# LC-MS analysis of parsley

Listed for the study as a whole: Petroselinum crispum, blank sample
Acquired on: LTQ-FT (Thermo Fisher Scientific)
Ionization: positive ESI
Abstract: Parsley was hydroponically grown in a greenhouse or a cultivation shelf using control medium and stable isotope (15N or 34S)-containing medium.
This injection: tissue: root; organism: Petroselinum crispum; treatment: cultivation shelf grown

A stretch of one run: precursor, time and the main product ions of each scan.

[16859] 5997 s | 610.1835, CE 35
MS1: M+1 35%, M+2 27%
m/z 356.0909:100.00%, 355.1647:98.88%, 357.1028:45.63%, 266.9948:18.76%, 267.9922:12.71%, 281.1065:9.76%, 282.1414:9.48%, 221.0546:8.21%, 269.0999:7.10%, 593.4816:6.57%, 372.0090:5.35%, 284.9268:4.71%, 370.9365:4.50%, 283.1765:3.98%, 594.3519:3.61%, 222.1676:3.57%, 373.1248:3.42%, 578.8427:3.20%, 416.1965:2.78%, 577.9404:2.56%, 298.7407:2.22%, 251.1053:1.69%.

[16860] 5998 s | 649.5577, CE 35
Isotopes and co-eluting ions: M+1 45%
m/z 575.5910:100.00%, 632.7070:71.34%, 369.2574:50.93%, 593.3065:33.84%, 631.6103:32.98%, 576.6294:31.25%, 594.3323:21.34%, 351.3604:19.58%, 633.6711:11.64%, 370.3359:10.46%, 323.2546:9.97%, 271.1372:9.72%, 613.8996:8.94%, 263.2112:8.50%, 591.4213:6.60%, 440.2565:5.80%, 592.5043:5.44%, 603.5067:5.35%, 509.3229:5.31%, 519.3637:4.75%, 319.3167:4.44%, 311.1757:4.23%.

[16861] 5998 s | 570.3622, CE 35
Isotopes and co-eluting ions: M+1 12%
m/z 537.4142:100.00%, 538.5300:35.30%, 379.3332:10.98%, 405.3250:9.72%, 369.1850:9.45%, 551.4557:8.36%, 377.3725:6.43%, 390.2842:5.74%, 263.2456:5.71%, 552.4370:5.59%, 553.4641:5.51%, 391.3256:5.29%, 519.4915:4.81%, 401.3225:4.70%, 370.2449:3.69%, 409.3079:3.48%, 520.5059:3.04%, 362.2051:3.01%, 380.3329:2.94%, 407.3266:2.89%, 239.2380:2.77%, 440.4818:2.42%.

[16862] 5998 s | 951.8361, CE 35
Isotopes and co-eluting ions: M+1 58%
m/z 935.8865:100.00%, 697.6642:17.77%, 701.5089:14.33%, 431.2073:13.88%, 934.8777:12.13%, 933.1531:11.22%, 449.0590:4.11%, 433.0021:3.32%, 915.2559:3.16%, 890.7383:2.98%, 901.7263:2.87%, 517.1829:2.85%, 447.3546:2.82%, 906.5468:2.66%, 933.8552:2.62%, 409.4211:2.62%, 807.1788:2.60%, 907.5838:2.57%, 879.6452:2.38%, 446.3752:2.20%, 860.7665:2.15%, 847.0987:2.09%.

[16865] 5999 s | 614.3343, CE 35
m/z 357.0619:100.00%, 358.1655:79.15%, 595.5284:66.26%, 359.0817:64.89%, 356.1727:48.46%, 597.4632:44.38%, 596.4873:43.75%, 355.0477:23.17%, 269.0253:21.77%, 270.0164:20.85%, 567.3900:20.09%, 553.3467:17.29%, 271.0669:16.21%, 554.9796:15.23%, 267.0740:14.67%, 585.5889:14.12%, 284.1935:13.23%, 374.1386:13.00%, 409.2011:12.44%, 283.1259:12.40%, 415.2903:12.05%, 221.0840:11.69%.

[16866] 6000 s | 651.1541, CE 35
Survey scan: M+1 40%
m/z 271.1744:100.00%, 519.1995:63.13%, 632.7064:48.51%, 576.6740:27.17%, 633.7798:18.40%, 594.5821:6.36%, 370.4243:5.35%, 565.3735:4.89%, 433.1575:4.71%, 369.2850:4.55%, 590.3268:4.11%, 593.8046:4.09%, 475.4232:3.18%, 403.3303:3.07%, 618.5739:2.99%, 509.4453:2.84%, 563.4061:2.80%, 324.3294:2.61%, 351.1733:2.57%, 614.7148:2.55%, 311.3596:2.36%, 601.4162:2.22%.

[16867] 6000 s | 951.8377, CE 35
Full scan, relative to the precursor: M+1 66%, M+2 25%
m/z 935.8990:100.00%, 936.8813:46.56%, 431.3242:28.22%, 697.5813:21.64%, 701.6099:15.86%, 934.8719:12.63%, 683.4423:12.27%, 906.8148:9.41%, 449.3466:7.50%, 653.6708:7.01%, 433.1519:6.67%, 698.6245:6.63%, 908.3024:4.39%, 845.6373:3.18%, 432.1906:3.12%, 465.3026:3.12%, 769.7687:2.88%, 864.7552:2.76%, 655.3539:2.62%, 641.7812:2.58%, 933.9451:2.50%, 831.6676:2.36%.

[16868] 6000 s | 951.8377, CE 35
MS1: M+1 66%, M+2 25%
m/z 935.8929:100.00%, 697.6747:22.09%, 431.0973:19.40%, 701.3538:16.02%, 935.2014:14.51%, 932.9258:14.06%, 933.9976:13.06%, 449.3141:10.96%, 447.2361:8.81%, 877.6012:4.97%, 787.6951:4.64%, 529.6953:4.63%, 377.0896:4.34%, 747.6663:4.24%, 795.8871:4.23%, 569.8210:4.19%, 852.9249:4.08%, 803.2177:4.01%, 683.4603:3.52%, 895.2275:3.44%, 600.5394:3.33%, 884.3736:3.28%.

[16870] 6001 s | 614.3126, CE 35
m/z 357.0809:100.00%, 358.0585:97.75%, 356.1309:64.16%, 595.4711:58.25%, 359.1782:38.04%, 597.4585:32.03%, 596.4714:24.79%, 355.0518:21.00%, 269.0988:18.03%, 268.1458:15.19%, 267.0149:12.50%, 581.3213:10.95%, 553.5455:9.60%, 567.8770:9.46%, 283.1900:9.41%, 485.5189:9.11%, 281.1956:8.48%, 282.1409:7.66%, 545.5338:7.62%, 483.2737:7.43%, 373.1559:7.28%, 270.1074:7.15%.

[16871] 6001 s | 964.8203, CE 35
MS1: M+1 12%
m/z 627.5325:100.00%, 626.5580:78.86%, 644.2251:49.41%, 645.0945:47.80%, 625.6048:31.88%, 889.9379:28.08%, 643.0610:23.73%, 645.9821:16.55%, 946.3790:11.02%, 628.5287:10.58%, 891.1002:6.06%, 667.0036:5.35%, 947.0825:5.24%, 391.3554:4.75%, 668.0656:4.10%, 431.0056:4.02%, 374.1774:3.68%, 762.5272:2.94%, 371.3657:2.93%, 373.2185:2.88%, 921.9371:2.68%, 429.3508:2.61%.

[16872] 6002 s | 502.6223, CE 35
m/z 484.4970:100.00%, 485.4621:35.99%, 470.8896:29.42%, 475.1443:18.60%, 466.3833:16.05%, 435.3755:14.87%, 404.2027:13.15%, 443.2856:11.43%, 458.6506:11.19%, 321.6602:11.08%, 388.9317:10.14%, 365.9939:9.31%, 444.4978:9.15%, 356.2916:9.08%, 445.7799:8.81%, 252.1388:8.49%, 417.3048:8.39%, 418.2300:7.81%, 350.3472:7.74%, 320.3773:7.43%, 456.4249:7.36%, 333.4132:6.84%.

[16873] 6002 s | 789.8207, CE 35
m/z 771.6417:100.00%, 772.5411:30.18%, 563.5580:21.94%, 611.5176:17.87%, 593.5001:17.50%, 573.2932:14.23%, 714.7125:13.37%, 687.5129:12.95%, 545.3918:12.42%, 743.5554:12.26%, 689.8073:11.27%, 729.4527:8.97%, 411.4198:8.76%, 553.3143:8.51%, 603.4241:7.18%, 417.4667:7.01%, 543.4866:6.88%, 601.5546:6.81%, 612.2462:6.71%, 427.3189:6.51%, 544.6436:6.49%, 715.7580:6.15%.

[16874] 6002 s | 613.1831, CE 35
m/z 357.0981:100.00%, 355.1434:52.15%, 356.0997:45.17%, 358.1757:17.54%, 267.0497:12.70%, 269.0597:12.22%, 594.5302:9.45%, 283.1742:8.63%, 372.9615:6.95%, 281.2400:6.83%, 268.1248:6.12%, 221.1561:6.10%, 595.3602:5.60%, 282.1958:5.56%, 578.9661:4.11%, 223.1543:4.09%, 270.1345:3.65%, 567.4559:3.41%, 491.1603:3.20%, 371.0171:2.90%, 222.1926:2.76%, 371.8741:2.37%.

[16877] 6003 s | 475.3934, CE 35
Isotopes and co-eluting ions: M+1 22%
m/z 457.4856:100.00%, 335.3004:45.53%, 377.4635:43.07%, 336.3323:37.38%, 337.3004:30.81%, 349.3597:29.61%, 456.7281:27.10%, 345.2498:26.15%, 363.4066:22.24%, 405.4365:21.68%, 391.4545:20.09%, 233.1190:19.82%, 447.3319:19.26%, 318.9764:18.09%, 251.2445:17.88%, 265.3038:17.59%, 303.2100:17.47%, 195.1397:16.21%, 293.1019:16.04%, 317.3119:15.47%, 223.2133:15.17%, 311.3500:15.17%.

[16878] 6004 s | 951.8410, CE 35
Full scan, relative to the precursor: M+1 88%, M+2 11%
m/z 935.8362:100.00%, 936.8740:28.30%, 697.6149:23.69%, 701.4997:11.90%, 431.0840:10.17%, 698.7712:8.13%, 934.6036:5.80%, 432.2051:5.32%, 682.7985:5.16%, 933.8137:4.83%, 702.6219:4.49%, 906.5728:3.82%, 683.4879:3.37%, 653.6769:2.94%, 450.6501:2.74%, 433.0759:2.67%, 561.3595:2.21%, 684.6191:1.95%, 465.3976:1.85%, 715.0639:1.69%, 704.8325:1.62%, 917.0100:1.53%.

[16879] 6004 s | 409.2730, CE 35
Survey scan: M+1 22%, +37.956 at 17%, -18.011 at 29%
m/z 391.3478:100.00%, 363.3500:58.89%, 335.2481:44.70%, 381.4058:28.17%, 229.1581:24.84%, 365.3050:17.10%, 317.2604:13.00%, 351.2604:8.32%, 373.3719:7.59%, 267.2013:7.32%, 377.4095:6.86%, 241.2173:6.85%, 349.3221:6.58%, 198.0134:5.62%, 159.1073:5.58%, 392.3520:5.49%, 240.2119:5.47%, 367.4229:5.24%, 257.2822:5.24%, 243.2347:5.17%, 283.2515:5.05%, 265.1837:4.96%.

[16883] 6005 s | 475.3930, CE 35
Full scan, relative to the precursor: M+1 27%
m/z 457.4782:100.00%, 335.2910:31.32%, 391.4446:25.22%, 377.3811:24.48%, 336.3530:23.75%, 337.3677:22.77%, 456.7093:18.31%, 405.4214:17.49%, 447.4463:16.38%, 345.2594:15.39%, 317.3044:14.23%, 419.4227:13.21%, 363.3799:12.99%, 237.1951:12.98%, 209.0848:12.82%, 311.3455:12.26%, 359.4047:12.18%, 321.3154:12.16%, 195.1907:12.13%, 415.3133:11.97%, 279.2569:11.60%, 417.3778:11.29%.

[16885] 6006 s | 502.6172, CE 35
m/z 484.4972:100.00%, 485.5180:75.39%, 319.2641:38.65%, 444.4796:38.16%, 320.1987:37.70%, 458.5471:35.57%, 474.6723:34.74%, 404.3399:29.44%, 377.1553:17.66%, 403.3208:16.36%, 326.3245:16.06%, 275.1915:15.83%, 431.6813:15.15%, 357.0927:15.04%, 315.7004:15.00%, 294.2339:14.75%, 301.2742:13.61%, 366.9762:12.70%, 497.0994:12.55%, 446.3993:11.85%, 342.2905:11.28%, 397.1258:11.18%.

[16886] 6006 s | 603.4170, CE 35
m/z 585.5244:100.00%, 584.4777:56.54%, 545.5649:23.29%, 586.5254:21.68%, 382.3887:19.45%, 451.5063:15.47%, 381.3140:15.00%, 559.4930:14.37%, 514.9295:12.05%, 374.3807:11.91%, 567.8755:11.00%, 558.5738:10.66%, 353.3693:10.53%, 503.4654:10.06%, 388.3945:9.34%, 513.3751:9.01%, 541.5214:7.89%, 515.7078:7.68%, 343.4265:7.48%, 401.4366:7.45%, 425.2809:7.31%, 501.1619:7.24%.

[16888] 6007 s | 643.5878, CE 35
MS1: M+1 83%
m/z 625.5540:100.00%, 596.9200:74.46%, 624.5286:64.40%, 471.3442:35.82%, 599.4689:35.57%, 626.6330:22.85%, 585.5345:18.36%, 282.2353:15.93%, 614.7097:15.87%, 583.5743:14.83%, 497.3842:14.53%, 607.7250:12.81%, 391.3411:12.35%, 409.8672:12.21%, 489.5955:10.83%, 555.4065:10.80%, 433.2915:9.02%, 461.3492:8.95%, 429.3746:8.95%, 284.2414:8.83%, 374.6586:8.31%, 435.4247:8.30%.

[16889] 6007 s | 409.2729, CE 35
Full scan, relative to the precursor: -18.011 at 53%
m/z 391.3763:100.00%, 363.3456:77.10%, 390.6627:54.30%, 335.2356:34.74%, 381.4114:33.76%, 229.1631:29.88%, 365.3969:24.89%, 243.2007:16.67%, 317.2778:12.43%, 373.3940:10.87%, 377.3151:9.94%, 351.2542:9.65%, 392.4272:8.96%, 159.0799:8.51%, 325.2816:7.71%, 257.2597:7.18%, 299.2108:7.15%, 345.3377:6.86%, 349.3331:6.79%, 364.3486:6.49%, 267.2907:6.26%, 321.2612:5.88%.

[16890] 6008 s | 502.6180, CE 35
m/z 484.4914:100.00%, 485.4294:36.69%, 444.5189:36.35%, 341.3865:34.03%, 320.2423:29.27%, 443.4652:25.83%, 459.4330:20.80%, 319.2424:18.96%, 327.1727:18.47%, 461.2656:13.93%, 385.4562:13.49%, 442.4652:12.25%, 376.2654:12.13%, 309.3158:12.08%, 152.0883:11.58%, 422.6632:11.41%, 474.2428:11.33%, 414.4129:11.14%, 345.3241:10.36%, 217.1087:10.29%, 430.3292:10.23%, 466.5323:9.36%.

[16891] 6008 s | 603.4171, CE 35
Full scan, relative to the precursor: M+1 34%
m/z 585.5379:100.00%, 584.5378:50.29%, 586.5893:18.95%, 557.7275:12.30%, 545.5388:10.27%, 382.3601:9.26%, 556.9747:9.06%, 540.8218:8.47%, 567.5179:8.11%, 543.4850:7.81%, 542.3275:7.49%, 526.5710:7.30%, 515.5422:6.83%, 320.3657:6.51%, 559.4224:6.23%, 407.4521:6.03%, 575.5507:5.96%, 490.8140:5.96%, 409.3986:5.82%, 388.3218:5.47%, 381.3830:5.41%, 417.4326:5.37%.

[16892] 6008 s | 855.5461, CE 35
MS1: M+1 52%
m/z 837.4991:100.00%, 836.6885:81.10%, 838.1094:32.59%, 708.8872:32.47%, 819.0780:30.03%, 798.1816:24.33%, 613.6422:21.73%, 823.6900:20.87%, 685.6741:19.32%, 727.5689:18.60%, 647.6794:18.36%, 722.6754:17.77%, 767.6567:16.96%, 797.1574:15.99%, 681.3044:15.31%, 505.6177:15.09%, 412.0043:14.83%, 658.4129:14.65%, 679.2833:14.33%, 699.7017:14.07%, 333.2390:13.27%, 435.3500:13.06%.

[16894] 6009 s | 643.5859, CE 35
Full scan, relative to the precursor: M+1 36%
m/z 625.6484:100.00%, 624.7060:56.74%, 596.6748:32.10%, 471.5342:27.81%, 597.5657:25.66%, 626.6803:19.69%, 610.8502:16.77%, 293.3402:16.46%, 397.1873:16.42%, 585.5404:16.24%, 499.0215:15.78%, 390.3855:15.12%, 325.1946:14.64%, 584.6411:14.29%, 401.2501:13.71%, 362.3132:12.99%, 531.6152:12.90%, 607.3222:12.37%, 555.5711:12.33%, 599.7018:11.80%, 424.9017:11.66%, 387.3137:11.51%.

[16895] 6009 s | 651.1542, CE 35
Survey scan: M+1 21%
m/z 271.1036:100.00%, 519.2263:61.77%, 632.7230:46.09%, 633.7637:23.75%, 591.2418:7.75%, 615.5519:6.72%, 433.2963:6.44%, 565.0319:4.59%, 576.8345:4.55%, 619.1298:4.27%, 576.2131:4.10%, 606.5547:3.09%, 614.7047:3.06%, 594.3228:2.94%, 521.5537:2.77%, 475.2258:2.65%, 508.9427:2.65%, 593.5024:2.64%, 616.5594:2.62%, 409.3425:2.20%, 524.0572:2.02%, 403.4857:1.98%.

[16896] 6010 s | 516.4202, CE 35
m/z 498.5477:100.00%, 488.6867:34.42%, 270.3057:34.03%, 179.0607:22.02%, 404.3784:20.36%, 486.5534:20.13%, 360.4149:20.06%, 457.4367:18.93%, 376.4657:18.68%, 320.3369:18.53%, 292.2809:18.46%, 415.3964:18.31%, 207.2602:17.70%, 219.1569:16.81%, 390.3793:16.39%, 446.4627:16.33%, 374.3270:16.15%, 377.4569:14.67%, 499.5495:13.60%, 333.9855:13.46%, 216.2142:12.82%, 459.4211:12.66%.

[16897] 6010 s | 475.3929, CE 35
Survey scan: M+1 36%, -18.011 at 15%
m/z 457.4796:100.00%, 458.4743:44.53%, 337.3386:37.33%, 349.3705:29.76%, 335.2933:27.66%, 336.3305:24.40%, 377.3617:23.62%, 417.4395:21.68%, 237.1359:21.40%, 405.4496:21.07%, 195.2208:16.76%, 321.2847:16.08%, 181.1228:15.65%, 447.5052:15.56%, 419.4872:14.44%, 317.3339:13.96%, 347.3409:13.90%, 331.2595:13.59%, 391.4573:13.37%, 155.0251:12.92%, 350.4298:12.45%, 209.1371:12.28%.

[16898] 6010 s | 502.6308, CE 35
m/z 484.5220:100.00%, 485.4212:51.81%, 320.2578:45.56%, 444.4918:30.91%, 456.4159:25.02%, 443.4041:20.35%, 309.1883:19.96%, 389.3770:18.99%, 418.3237:18.43%, 461.5460:15.48%, 403.2812:15.47%, 416.7821:14.66%, 430.1478:14.42%, 331.1646:14.11%, 362.2108:13.05%, 405.3396:12.98%, 442.5045:12.78%, 388.4618:11.33%, 311.3321:10.97%, 334.1313:9.88%, 312.2797:9.83%, 298.9082:9.09%.

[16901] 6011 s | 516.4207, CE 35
m/z 498.4942:100.00%, 460.5513:66.02%, 377.3784:36.06%, 488.5208:28.64%, 376.4421:27.61%, 497.3854:16.87%, 181.1831:16.38%, 390.4189:16.11%, 459.6708:15.54%, 458.5585:15.42%, 389.4223:15.26%, 234.9602:15.12%, 207.1865:14.33%, 486.4175:14.20%, 232.2538:14.09%, 346.3257:12.87%, 473.5373:12.56%, 472.6618:12.13%, 205.1103:10.52%, 319.3328:10.52%, 474.5477:10.52%, 349.1345:10.42%.

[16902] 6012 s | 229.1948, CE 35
m/z 130.9983:100.00%, 145.0149:76.46%, 159.1025:42.16%, 116.9788:35.33%, 173.1576:27.91%, 201.2035:13.22%, 187.1548:12.24%, 147.0799:7.59%, 90.8656:6.59%, 105.0740:6.46%, 92.9803:6.23%, 133.0842:5.52%, 149.0084:5.08%, 119.0313:4.60%, 161.1732:4.35%, 81.0683:3.98%, 163.0876:3.70%, 121.0683:3.27%, 135.0622:3.24%, 109.0681:3.21%, 211.1066:3.05%, 95.0318:2.72%.

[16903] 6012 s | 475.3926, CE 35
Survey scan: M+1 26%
m/z 457.5255:100.00%, 458.5155:68.80%, 337.3260:43.80%, 336.2831:39.79%, 349.3234:38.21%, 335.2769:33.86%, 405.4251:28.96%, 363.3212:27.42%, 317.3176:25.12%, 321.3753:22.24%, 391.4136:20.21%, 418.4626:19.57%, 417.4900:18.71%, 305.3410:16.24%, 419.3783:15.76%, 237.1932:15.65%, 219.2470:15.22%, 180.9984:13.96%, 233.2311:13.84%, 253.2173:13.56%, 323.3027:13.51%, 279.2744:13.42%.

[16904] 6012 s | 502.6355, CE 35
m/z 485.3838:100.00%, 484.5017:87.30%, 474.4995:48.19%, 444.6809:44.70%, 275.1180:37.55%, 473.7613:26.90%, 352.4026:26.88%, 320.2267:26.05%, 456.4831:24.43%, 443.6749:20.78%, 308.2985:20.00%, 500.3528:19.95%, 319.1926:19.03%, 302.2861:18.85%, 307.1790:18.25%, 403.3792:15.80%, 417.9971:14.15%, 347.3028:13.90%, 426.3839:13.65%, 404.4631:13.48%, 233.2344:12.77%, 306.3265:11.83%.

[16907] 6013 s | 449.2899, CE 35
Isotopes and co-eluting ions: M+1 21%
m/z 176.9981:100.00%, 431.3414:55.52%, 430.4886:32.69%, 391.2343:14.71%, 389.3711:11.83%, 403.2799:9.23%, 361.2862:8.85%, 337.2726:7.95%, 390.4562:7.53%, 421.3181:7.06%, 335.2562:6.58%, 145.0146:5.31%, 375.2896:4.92%, 404.6706:4.82%, 195.0289:4.71%, 413.4084:4.51%, 387.4172:4.38%, 323.2419:3.65%, 351.3183:3.50%, 364.4313:3.44%, 319.1322:3.34%, 286.9119:3.15%.

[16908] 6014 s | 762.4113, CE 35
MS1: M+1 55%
m/z 744.6935:100.00%, 743.4636:42.50%, 716.3448:34.25%, 507.4691:28.71%, 673.7269:28.05%, 647.2972:23.89%, 566.6652:21.94%, 704.7076:21.01%, 661.4748:19.31%, 745.8068:19.14%, 548.6009:19.06%, 631.4310:17.04%, 322.8806:16.39%, 729.9317:14.70%, 350.2959:13.45%, 504.3116:13.12%, 734.5757:12.93%, 508.7051:11.92%, 720.4500:11.90%, 660.5508:11.37%, 567.2739:11.33%, 702.8306:11.13%.

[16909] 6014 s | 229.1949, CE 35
m/z 130.9869:100.00%, 145.1092:73.29%, 159.0515:42.09%, 117.0519:34.20%, 173.1689:27.66%, 187.0934:11.98%, 201.1486:11.96%, 146.9986:11.53%, 91.0811:6.09%, 105.0714:5.86%, 133.1012:5.58%, 93.0567:5.23%, 119.0063:4.83%, 149.0441:4.25%, 81.0201:4.25%, 95.0642:3.81%, 161.1256:3.78%, 135.0289:3.67%, 163.0433:3.60%, 121.0392:3.15%, 211.1576:2.93%, 109.1453:2.60%.

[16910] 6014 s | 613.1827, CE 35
m/z 357.0952:100.00%, 355.1337:56.79%, 356.0918:36.50%, 269.1292:12.28%, 267.0247:11.72%, 594.6014:9.76%, 283.1004:8.60%, 281.1786:7.59%, 595.5299:5.55%, 268.0139:4.43%, 282.2485:3.84%, 371.0812:3.82%, 373.0491:3.70%, 221.0916:3.63%, 223.1001:3.54%, 579.1675:3.03%, 358.2858:3.03%, 372.1330:2.92%, 567.4588:2.53%, 490.8511:2.30%, 416.9735:2.30%, 287.0878:2.23%.

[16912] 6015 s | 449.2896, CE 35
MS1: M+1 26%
m/z 177.0952:100.00%, 431.3489:33.06%, 335.2575:25.42%, 391.3225:12.04%, 389.4240:7.96%, 403.3557:6.37%, 361.3565:6.29%, 337.2521:5.41%, 375.3327:5.18%, 413.2897:4.72%, 419.3676:4.56%, 417.2114:4.55%, 145.0044:4.00%, 365.2727:3.91%, 433.7026:3.58%, 390.4048:3.32%, 404.3799:3.28%, 393.4584:3.27%, 311.2041:3.26%, 387.4356:3.17%, 402.4357:3.09%, 351.2898:2.68%.

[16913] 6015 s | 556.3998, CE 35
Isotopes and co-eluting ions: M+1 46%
m/z 538.5746:100.00%, 537.6530:91.11%, 510.4360:54.69%, 451.6964:44.12%, 541.0118:38.62%, 528.3008:36.89%, 497.5688:36.50%, 527.5527:33.72%, 496.4946:33.15%, 524.5353:32.98%, 523.4822:32.86%, 205.0337:26.25%, 363.1283:26.20%, 303.0962:24.85%, 465.4074:24.55%, 471.4767:23.34%, 348.2677:20.57%, 539.5430:19.31%, 507.3342:18.40%, 529.4459:17.91%, 513.5446:17.29%, 456.5127:16.86%.

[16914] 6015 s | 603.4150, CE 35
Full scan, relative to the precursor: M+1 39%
m/z 585.5284:100.00%, 586.5448:44.41%, 409.4120:21.95%, 345.3162:10.72%, 568.6122:9.89%, 567.5601:9.69%, 557.5980:6.54%, 408.7324:6.49%, 343.3795:6.45%, 477.5063:6.30%, 286.2545:6.07%, 425.3638:6.06%, 587.5218:5.88%, 374.3237:5.72%, 451.5238:5.40%, 346.2815:5.12%, 473.4464:4.97%, 449.4954:4.81%, 388.3710:4.61%, 540.4896:4.56%, 558.5526:4.55%, 498.4055:4.24%.

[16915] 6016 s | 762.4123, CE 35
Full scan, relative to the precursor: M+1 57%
m/z 743.5198:100.00%, 744.7632:64.55%, 673.7488:33.18%, 725.5585:29.44%, 746.6791:28.81%, 716.9915:25.59%, 602.9366:23.33%, 674.5789:23.00%, 606.2348:21.69%, 533.3561:21.25%, 718.4434:19.21%, 366.2164:18.90%, 582.8085:18.66%, 510.0253:18.53%, 553.3926:18.44%, 508.1967:16.65%, 595.8099:16.47%, 745.4873:15.59%, 433.3361:15.21%, 704.7018:13.98%, 436.4650:13.29%, 747.5668:12.61%.

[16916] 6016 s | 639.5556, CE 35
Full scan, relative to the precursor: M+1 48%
m/z 621.5786:100.00%, 389.2920:70.80%, 406.8945:39.84%, 611.5841:39.45%, 622.5320:35.11%, 371.3448:30.03%, 369.2920:23.41%, 612.6153:13.34%, 386.9297:9.23%, 390.2670:7.57%, 283.3074:6.98%, 205.0673:6.09%, 408.1331:5.75%, 553.3803:4.88%, 623.6034:4.22%, 579.7730:3.96%, 341.2596:3.83%, 303.2736:3.27%, 425.3730:3.19%, 201.1135:3.13%, 370.3769:3.03%, 594.4375:2.99%.

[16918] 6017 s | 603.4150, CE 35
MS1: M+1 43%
m/z 585.5165:100.00%, 586.5593:42.65%, 409.3200:21.84%, 345.3460:13.48%, 451.4371:8.44%, 477.4490:8.37%, 557.5758:8.10%, 568.5408:7.71%, 526.6907:7.67%, 425.4078:7.31%, 286.2561:6.62%, 374.2976:6.55%, 431.5256:6.25%, 567.4782:6.19%, 371.3672:5.50%, 205.0728:5.12%, 433.4976:4.99%, 343.3531:4.89%, 449.3756:4.79%, 388.4619:4.75%, 540.5458:4.72%, 346.3582:4.71%.

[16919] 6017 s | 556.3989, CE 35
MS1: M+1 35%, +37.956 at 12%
m/z 538.4960:100.00%, 537.5574:79.25%, 509.4561:47.22%, 498.3874:32.64%, 510.4389:31.79%, 512.1575:21.63%, 528.5960:21.20%, 442.5181:19.84%, 220.9965:18.74%, 521.2518:18.15%, 255.9796:17.88%, 453.5539:15.26%, 297.2268:15.22%, 472.2572:15.10%, 258.0382:13.89%, 496.3304:12.93%, 514.4419:12.85%, 307.3653:12.61%, 473.0562:12.60%, 426.6754:11.80%, 454.9943:11.71%, 327.2677:11.69%.

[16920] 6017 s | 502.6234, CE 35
m/z 484.6811:100.00%, 444.4239:64.99%, 485.7264:51.66%, 319.1025:44.80%, 309.3059:38.57%, 456.3054:38.04%, 474.0639:36.52%, 457.3571:33.64%, 414.3804:29.74%, 459.4629:26.51%, 320.2001:25.05%, 494.5128:20.19%, 331.3943:16.35%, 445.4474:15.66%, 403.9339:15.28%, 428.4404:15.15%, 244.1199:14.89%, 306.1968:13.10%, 366.3354:12.27%, 401.4036:11.70%, 443.4906:11.44%, 181.1900:10.96%.

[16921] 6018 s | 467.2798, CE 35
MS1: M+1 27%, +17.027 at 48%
m/z 353.2061:100.00%, 421.3395:19.17%, 449.4123:12.88%, 439.4407:6.57%, 418.4001:6.44%, 337.2190:3.93%, 417.4522:3.57%, 351.3648:3.47%, 409.2968:3.19%, 329.2126:3.11%, 400.3716:2.58%, 367.3632:2.47%, 393.3853:2.38%, 431.4701:2.28%, 407.3847:2.28%, 311.1876:2.11%, 295.2915:2.08%, 379.3476:1.90%, 422.3365:1.75%, 389.2717:1.70%, 323.2795:1.64%, 309.3010:1.62%.

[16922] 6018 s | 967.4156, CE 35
m/z 948.9252:100.00%, 830.8839:43.97%, 829.9380:34.72%, 740.5051:26.76%, 948.0547:21.68%, 794.0275:19.71%, 935.4749:14.22%, 738.7448:13.24%, 850.1280:13.06%, 450.2906:12.52%, 950.9839:11.66%, 952.5583:10.46%, 756.6774:10.37%, 785.8931:9.72%, 592.5342:9.64%, 907.8326:9.62%, 696.7337:9.52%, 895.7896:9.39%, 776.9968:9.12%, 539.2546:8.53%, 695.6728:8.27%, 707.6043:7.74%.

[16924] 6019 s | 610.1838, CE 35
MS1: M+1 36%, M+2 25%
m/z 355.0968:100.00%, 356.1639:29.93%, 266.9668:15.12%, 281.1128:8.76%, 370.9722:4.97%, 221.1084:4.54%, 268.0705:4.14%, 592.6326:2.91%, 285.0153:2.33%, 415.1016:2.31%, 577.0720:2.07%, 282.1891:2.04%, 372.0978:1.73%, 265.1612:1.26%, 222.1796:1.22%, 593.5408:1.17%, 251.1043:1.16%.

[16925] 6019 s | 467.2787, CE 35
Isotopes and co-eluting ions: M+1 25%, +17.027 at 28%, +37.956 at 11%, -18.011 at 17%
m/z 353.2873:100.00%, 421.3037:13.50%, 449.3544:10.86%, 418.3729:5.28%, 439.3484:4.71%, 417.4621:2.81%, 436.3226:2.77%, 431.3140:2.64%, 393.3654:2.59%, 337.1863:2.35%, 351.2320:2.25%, 329.2388:2.10%, 323.1486:2.02%, 400.3943:1.94%, 295.2316:1.90%, 313.2242:1.76%, 319.0705:1.74%, 367.4428:1.73%, 407.3199:1.70%, 437.4144:1.69%, 403.2992:1.62%, 434.4216:1.47%.

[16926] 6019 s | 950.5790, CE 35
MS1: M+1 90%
m/z 931.8011:100.00%, 933.8857:50.49%, 932.9946:40.01%, 501.1972:17.40%, 634.6885:17.32%, 903.9428:16.44%, 804.5589:15.15%, 697.5421:12.54%, 725.7020:12.52%, 817.8415:12.16%, 329.3325:11.90%, 775.7144:11.79%, 737.3564:11.66%, 777.4974:11.57%, 693.8665:11.54%, 849.4803:11.49%, 491.4663:11.23%, 847.8149:11.13%, 822.1172:11.11%, 779.9252:11.02%, 613.6557:10.71%, 480.9930:10.50%.

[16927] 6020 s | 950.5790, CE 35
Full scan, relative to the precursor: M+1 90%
m/z 932.8126:100.00%, 933.6272:70.85%, 771.5832:50.88%, 891.8959:48.36%, 935.7060:45.07%, 430.9867:41.38%, 693.4037:40.09%, 743.4490:39.99%, 877.8283:37.48%, 641.3103:36.91%, 905.7402:36.77%, 888.1693:36.50%, 465.2280:36.30%, 449.2266:35.67%, 489.1680:33.54%, 653.3747:31.54%, 635.5223:30.98%, 752.6475:29.71%, 670.5931:29.25%, 904.4516:28.83%, 567.2717:28.52%, 889.3633:28.42%.

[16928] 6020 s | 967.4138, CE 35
m/z 948.7792:100.00%, 830.6168:67.33%, 829.5658:29.10%, 950.8523:23.95%, 647.6288:15.42%, 949.9435:13.75%, 635.5268:13.48%, 719.8746:11.82%, 828.5319:11.46%, 693.6550:10.16%, 343.3873:10.12%, 821.7965:9.98%, 831.5794:9.50%, 851.3834:9.42%, 822.7972:9.30%, 353.1544:8.51%, 847.8042:8.50%, 859.2347:8.29%, 833.8137:8.27%, 773.6563:8.20%, 539.6107:7.65%, 827.4911:7.65%.

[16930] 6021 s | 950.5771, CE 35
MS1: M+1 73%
m/z 931.8011:100.00%, 933.2530:48.80%, 934.0450:35.67%, 601.5413:19.53%, 610.7822:18.01%, 904.8723:16.70%, 767.7257:14.36%, 890.9495:13.88%, 903.6724:13.45%, 605.9721:11.69%, 643.5662:11.42%, 411.3033:11.40%, 509.4385:11.26%, 742.9725:11.21%, 397.4265:10.61%, 679.7166:10.42%, 503.6738:10.03%, 875.6246:9.97%, 764.7742:9.81%, 761.9680:9.50%, 889.8394:9.14%, 820.7586:8.99%.

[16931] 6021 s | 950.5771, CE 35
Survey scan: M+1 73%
m/z 933.5747:100.00%, 932.8376:80.57%, 431.1836:70.41%, 893.3683:50.68%, 433.3499:43.68%, 906.8408:41.53%, 561.1210:40.01%, 935.9509:40.01%, 915.5746:39.53%, 447.2330:35.52%, 934.8058:33.42%, 533.2195:33.37%, 721.6132:32.18%, 291.2326:30.86%, 615.7421:28.52%, 701.6714:28.10%, 936.5512:28.03%, 851.7887:27.17%, 908.8334:27.00%, 802.9961:25.34%, 737.4691:25.32%, 640.0298:25.00%.

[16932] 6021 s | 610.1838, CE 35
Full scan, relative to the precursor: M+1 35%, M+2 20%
m/z 355.1057:100.00%, 356.1932:30.79%, 266.9825:14.17%, 281.0596:9.66%, 371.0516:5.03%, 221.1640:5.02%, 267.9734:4.24%, 284.9893:3.59%, 415.1223:2.49%, 576.9525:2.32%, 592.3533:1.99%, 282.1282:1.87%, 593.3866:1.66%, 372.1801:1.38%, 299.0660:1.05%, 286.0234:1.04%.

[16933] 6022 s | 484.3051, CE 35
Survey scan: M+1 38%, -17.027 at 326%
m/z 466.3047:100.00%, 452.4646:44.43%, 300.2648:43.14%, 465.3755:40.92%, 423.5130:21.18%, 438.0307:14.39%, 441.5191:11.33%, 268.1477:11.26%, 440.4682:10.74%, 424.4297:10.27%, 357.2876:9.88%, 399.3480:9.15%, 425.3083:8.34%, 467.5053:7.63%, 447.4221:6.31%, 464.4234:6.03%, 422.3717:6.00%, 295.2242:5.68%, 326.9649:5.62%, 391.3401:5.56%, 442.7792:5.52%, 428.3902:5.31%.

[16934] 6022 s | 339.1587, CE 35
m/z 320.3040:100.00%, 321.2673:90.53%, 303.3560:43.63%, 202.9671:22.97%, 323.1321:13.77%, 283.2827:10.87%, 311.2812:8.93%, 239.1518:8.11%, 307.2375:7.35%, 253.2845:7.09%, 208.9484:6.84%, 184.1135:6.44%, 297.3258:5.41%, 183.1008:5.26%, 123.0629:5.25%, 163.1229:5.23%, 281.2589:5.20%, 262.2801:5.03%, 233.2735:4.87%, 157.0786:4.84%, 282.3412:4.79%, 254.2159:4.75%.

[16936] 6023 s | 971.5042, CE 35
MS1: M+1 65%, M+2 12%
m/z 953.7852:100.00%, 952.8501:79.98%, 909.6243:18.73%, 808.5953:16.10%, 466.1875:15.83%, 566.6213:15.10%, 543.5315:14.64%, 868.6729:14.55%, 925.2324:14.21%, 881.4755:13.82%, 281.8770:13.64%, 866.6564:13.62%, 713.2951:13.04%, 537.4879:12.81%, 625.6308:12.65%, 914.7746:12.31%, 654.2293:11.97%, 670.3709:11.76%, 894.9351:11.58%, 381.4385:10.91%, 675.4372:10.90%, 824.5096:10.84%.

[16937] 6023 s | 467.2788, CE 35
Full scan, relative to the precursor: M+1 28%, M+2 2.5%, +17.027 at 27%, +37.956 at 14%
m/z 353.1956:100.00%, 354.1894:46.46%, 449.3598:12.15%, 421.2674:11.96%, 450.3740:8.40%, 422.3245:6.59%, 439.4076:5.93%, 418.4320:5.93%, 419.3183:4.76%, 437.3184:3.37%, 440.3445:3.20%, 337.2211:3.11%, 351.2150:2.98%, 329.1541:2.55%, 393.3910:2.49%, 367.3832:2.33%, 400.3981:2.22%, 323.2877:2.20%, 435.5334:2.07%, 295.2479:2.02%, 436.2759:1.86%, 401.4169:1.84%.

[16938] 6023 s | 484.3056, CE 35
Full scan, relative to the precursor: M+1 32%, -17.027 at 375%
m/z 466.4539:100.00%, 300.1798:74.17%, 452.3756:38.53%, 465.4998:37.52%, 423.3384:21.56%, 442.9116:19.15%, 424.4223:17.76%, 447.8128:9.27%, 427.4875:7.76%, 425.3941:7.73%, 426.4459:7.50%, 456.3971:7.45%, 428.6567:6.88%, 410.3018:6.71%, 455.6736:6.70%, 434.4797:6.56%, 439.3734:6.44%, 441.4489:6.09%, 337.3051:5.25%, 438.1407:5.15%, 312.2907:5.05%, 385.4254:5.03%.
